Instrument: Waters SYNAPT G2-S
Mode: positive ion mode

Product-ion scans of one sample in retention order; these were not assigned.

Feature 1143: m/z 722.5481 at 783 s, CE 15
**very strong [over 50%]** 173.150,260.917,285.826,378.989,463.122,486.011,608.363,619.743,702.760
**strong [15 to 50%]** 311.203,397.008,411.864,465.475,543.244,564.355,589.273,644.997,692.050

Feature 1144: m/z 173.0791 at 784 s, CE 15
**very strong [over 50%]** 106.047,111.012,115.052,128.062,145.084,152.065,156.083,158.100,164.185
**strong [15 to 50%]** 103.042,142.902,145.064,147.074,157.066

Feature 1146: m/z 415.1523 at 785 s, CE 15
**very strong [over 50%]** 415.153
**strong [15 to 50%]** 144.081,326.966,333.148
**medium [4 to 15%]** 135.002,145.101,196.980,198.053,216.836,235.043,244.065,273.817,293.137,308.926,311.168,373.155,390.262,400.976

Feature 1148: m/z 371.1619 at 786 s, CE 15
**very strong [over 50%]** 185.062,220.261,245.155,292.828,297.885,307.860,324.676,331.260,338.935,352.058,371.161
**strong [15 to 50%]** 123.143,130.024,203.106,281.270,348.249,356.818,359.363

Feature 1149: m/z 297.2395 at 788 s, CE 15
**very strong [over 50%]** 105.070,179.087,184.108,240.233,255.160
**strong [15 to 50%]** 106.066,167.164,170.068,184.117,192.984,207.036,209.008,226.102,230.129,236.947,252.137,285.011,286.876

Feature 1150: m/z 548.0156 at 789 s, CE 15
**very strong [over 50%]** 371.159,415.155,522.312,522.969
**strong [15 to 50%]** 135.081,147.082,158.965,246.030,265.142,296.333,357.145,372.172,416.456,426.322,458.340,462.949,514.250,521.962

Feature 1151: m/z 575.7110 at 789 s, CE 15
**very strong [over 50%]** 371.162
**strong [15 to 50%]** 112.898,204.109,273.220,281.010,367.654,440.152,441.322,529.319,533.048,536.812,544.106
**medium [4 to 15%]** 214.009,243.946,271.152,297.242,373.120,461.321

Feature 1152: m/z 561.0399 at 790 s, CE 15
**very strong [over 50%]** 184.889,442.326,512.048,537.308
**strong [15 to 50%]** 123.940,140.115,216.836,254.951,349.749,357.149,367.193,371.160,394.699,429.789,441.317,456.369,481.317,536.639

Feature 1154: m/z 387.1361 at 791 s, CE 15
**very strong [over 50%]** 101.055,142.872,156.095,168.066,183.881,184.889,281.806,292.091,309.943,340.124,387.140
**strong [15 to 50%]** 122.966,230.215,278.246,297.954,300.217,304.363,310.864

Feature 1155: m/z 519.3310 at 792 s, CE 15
**very strong [over 50%]** 181.124,387.142,409.665,519.331
**strong [15 to 50%]** 106.952,106.999,194.124,199.093,216.920,240.233,297.244,371.161,383.096,385.119,387.148,412.084,417.871,476.932

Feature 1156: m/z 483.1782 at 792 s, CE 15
**very strong [over 50%]** 483.180
**strong [15 to 50%]** 399.178,415.146,415.158
**medium [4 to 15%]** 112.897,181.812,213.162,220.972,244.115,360.083,361.159,371.047,377.402,383.772,416.154,416.161,445.215,480.389

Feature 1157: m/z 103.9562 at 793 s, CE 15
**very strong [over 50%]** 102.831

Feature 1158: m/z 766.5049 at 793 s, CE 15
**very strong [over 50%]** 122.924,242.924,371.167,372.167,387.137,415.155,417.156,467.375,496.470,549.031,609.051,671.300,721.392,721.900,727.442,727.943,734.874,737.278

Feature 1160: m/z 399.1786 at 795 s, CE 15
**very strong [over 50%]** 399.178
**medium [4 to 15%]** 142.941,319.221
**weak [up to 4%]** 105.049,119.138,142.936,155.937,160.941,174.924,220.228,223.873,265.859,287.087,292.809,311.750,321.159,393.988,396.702

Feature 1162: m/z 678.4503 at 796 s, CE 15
**very strong [over 50%]** 270.981,339.157,415.157
**strong [15 to 50%]** 184.073,200.863,313.281,315.227,371.162,378.292,399.172,399.183,407.103,483.184,538.631,551.322,621.392,643.531,645.812

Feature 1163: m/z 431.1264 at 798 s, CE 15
**very strong [over 50%]** 158.963,372.165,431.129
**strong [15 to 50%]** 100.108,175.071,226.954,308.291,315.133,321.163,326.002,326.983,348.232,372.172,384.954,393.303,396.206,401.982,413.142

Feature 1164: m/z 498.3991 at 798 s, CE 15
**very strong [over 50%]** 158.963,371.162
**strong [15 to 50%]** 226.952,372.161,443.205,455.201
**medium [4 to 15%]** 106.067,165.051,177.933,202.125,239.095,246.172,338.094,371.151,371.170,389.146,457.068,457.491

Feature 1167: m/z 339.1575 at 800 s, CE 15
**very strong [over 50%]** 124.088,155.063,159.091,159.104,203.064,213.118,214.103,216.125,216.132,223.097,247.972,265.705,267.000,305.092,314.852,316.249,339.158
**strong [15 to 50%]** 230.139

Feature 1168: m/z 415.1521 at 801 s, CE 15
**very strong [over 50%]** 415.154
**strong [15 to 50%]** 147.103,178.913,193.042,237.113,258.162,300.361,302.140,319.171,336.196,360.189,371.940,378.222
**medium [4 to 15%]** 261.110,278.142,307.674,340.057,373.168

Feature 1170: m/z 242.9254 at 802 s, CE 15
**very strong [over 50%]** 124.087,148.089,160.996,237.110
**strong [15 to 50%]** 115.963,116.953,142.916,156.043,156.889,160.947,162.944,165.120,169.910,172.989,185.020,186.126,199.119,201.049

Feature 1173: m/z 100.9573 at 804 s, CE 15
**very strong [over 50%]** 100.961

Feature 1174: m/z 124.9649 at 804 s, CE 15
**very strong [over 50%]** 103.811

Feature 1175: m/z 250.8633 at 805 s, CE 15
**very strong [over 50%]** 130.941
**strong [15 to 50%]** 140.913,142.911
**medium [4 to 15%]** 149.919,153.884,164.037,165.093,167.860,168.862,168.908,169.857,170.009,175.014,185.874,192.902,195.899,197.859,209.029

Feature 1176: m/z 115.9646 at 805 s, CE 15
**very strong [over 50%]** 110.232

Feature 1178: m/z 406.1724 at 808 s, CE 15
**very strong [over 50%]** 292.064,354.235,383.451
**strong [15 to 50%]** 152.105,165.027,202.941,214.119,221.875,234.926,256.970,266.918,275.306,284.988,291.809,322.979,323.659,331.218,348.866

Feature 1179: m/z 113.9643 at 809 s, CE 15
**very strong [over 50%]** 114.065,114.094

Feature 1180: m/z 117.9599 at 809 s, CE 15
**very strong [over 50%]** 105.637

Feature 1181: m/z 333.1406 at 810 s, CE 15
**very strong [over 50%]** 282.109
**strong [15 to 50%]** 134.896,135.926,152.904,156.001,173.879,194.860,200.872,202.932,210.844,212.912,218.823,232.830,252.855,276.855,287.135,306.854,325.766

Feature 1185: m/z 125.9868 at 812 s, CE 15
**very strong [over 50%]** 109.546

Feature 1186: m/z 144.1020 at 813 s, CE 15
**very strong [over 50%]** 105.954,136.143
**strong [15 to 50%]** 102.014,135.878,144.103

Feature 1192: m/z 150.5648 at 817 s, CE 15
**very strong [over 50%]** 140.311

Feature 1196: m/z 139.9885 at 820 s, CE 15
**very strong [over 50%]** 100.960,109.114,127.109,131.995

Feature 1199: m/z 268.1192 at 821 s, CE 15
**very strong [over 50%]** 110.013,113.949,123.081,138.073,156.893,166.934,167.877,167.916,202.892,208.906,251.164
**strong [15 to 50%]** 128.896,140.922,144.910,153.863,156.923,175.920,226.955

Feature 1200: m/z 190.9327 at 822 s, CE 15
**very strong [over 50%]** 107.049,109.971,110.009,156.155
**strong [15 to 50%]** 105.069

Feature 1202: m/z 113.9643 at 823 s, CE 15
**very strong [over 50%]** 103.415,111.439
**strong [15 to 50%]** 100.031,104.722,104.954

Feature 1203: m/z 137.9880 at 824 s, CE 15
**very strong [over 50%]** 135.244
**strong [15 to 50%]** 126.011

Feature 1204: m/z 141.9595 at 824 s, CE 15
**very strong [over 50%]** 100.956
**strong [15 to 50%]** 107.937

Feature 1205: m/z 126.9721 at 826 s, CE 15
**very strong [over 50%]** 110.224

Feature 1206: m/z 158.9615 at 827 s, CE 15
**very strong [over 50%]** 118.064,146.097,157.089

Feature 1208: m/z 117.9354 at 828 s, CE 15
**very strong [over 50%]** 100.766,108.313,112.180,112.985

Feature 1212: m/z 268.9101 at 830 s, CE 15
**very strong [over 50%]** 129.904,135.909,149.921,151.924,161.135,175.919,183.865,194.912,225.053,229.900,259.809
**strong [15 to 50%]** 111.966,128.874,130.065,155.869,192.870,198.930,233.827

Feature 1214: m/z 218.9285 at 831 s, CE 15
**very strong [over 50%]** 118.918,126.047,126.156,129.936,136.931,138.090,171.868,202.185,211.879,211.994
**strong [15 to 50%]** 120.954,122.948,146.893,151.923,203.011,203.148,204.115,217.016

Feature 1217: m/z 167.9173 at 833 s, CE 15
**very strong [over 50%]** 124.109,147.209

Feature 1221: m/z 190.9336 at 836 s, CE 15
**very strong [over 50%]** 133.897,135.046
**strong [15 to 50%]** 107.049,109.920,112.968,132.904,159.904,163.816,164.904,175.919

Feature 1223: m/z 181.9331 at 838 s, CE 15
**very strong [over 50%]** 112.968,113.963,152.065,168.066
**strong [15 to 50%]** 124.097,147.998

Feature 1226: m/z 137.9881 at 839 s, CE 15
**very strong [over 50%]** 100.957,106.394,119.685,121.342,121.659,125.676
**strong [15 to 50%]** 106.849,115.515,116.861,131.719

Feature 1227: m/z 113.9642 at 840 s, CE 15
**very strong [over 50%]** 111.483
**strong [15 to 50%]** 101.282,111.520

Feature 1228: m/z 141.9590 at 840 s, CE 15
**very strong [over 50%]** 128.069

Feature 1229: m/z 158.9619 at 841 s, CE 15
**very strong [over 50%]** 150.563
**strong [15 to 50%]** 100.932,149.512
**medium [4 to 15%]** 117.962

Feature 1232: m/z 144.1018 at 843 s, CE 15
**very strong [over 50%]** 102.014,115.970,144.104
**strong [15 to 50%]** 127.083

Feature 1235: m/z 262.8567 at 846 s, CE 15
**very strong [over 50%]** 151.923
**strong [15 to 50%]** 131.935,132.905,133.914,137.960,140.898,141.919,151.899,152.922,153.909,173.931,174.938,178.912,183.922,200.919,238.893,246.878
**medium [4 to 15%]** 119.049

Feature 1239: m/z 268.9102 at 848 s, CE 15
**very strong [over 50%]** 132.904,137.080,140.874,156.891,157.889,162.879,189.864,229.245,241.759,247.273,248.036,255.247,259.158
**strong [15 to 50%]** 141.921,153.911,192.915,208.083,235.823

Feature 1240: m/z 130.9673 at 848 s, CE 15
**very strong [over 50%]** 117.055
**strong [15 to 50%]** 115.961

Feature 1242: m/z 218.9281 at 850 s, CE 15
**very strong [over 50%]** 128.064,136.931,136.978,137.988,150.965,152.032,173.079,193.104,203.082,217.087
**strong [15 to 50%]** 122.949,154.899,174.056,202.051

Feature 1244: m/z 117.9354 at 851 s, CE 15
**very strong [over 50%]** 110.185,114.833
**strong [15 to 50%]** 105.729

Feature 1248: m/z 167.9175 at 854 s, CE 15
**very strong [over 50%]** 112.957,124.345,142.067

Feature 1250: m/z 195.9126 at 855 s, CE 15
**very strong [over 50%]** 104.959,116.979,117.043,118.920,141.027,150.188,151.193,188.915,194.095
**strong [15 to 50%]** 105.014,134.891,138.070,152.191,158.121,184.081,188.979,190.008,190.906

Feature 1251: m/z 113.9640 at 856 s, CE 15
**very strong [over 50%]** 112.467

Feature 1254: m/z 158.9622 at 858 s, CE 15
**very strong [over 50%]** 106.064
**strong [15 to 50%]** 117.937

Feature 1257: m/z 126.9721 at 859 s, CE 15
**very strong [over 50%]** 123.566
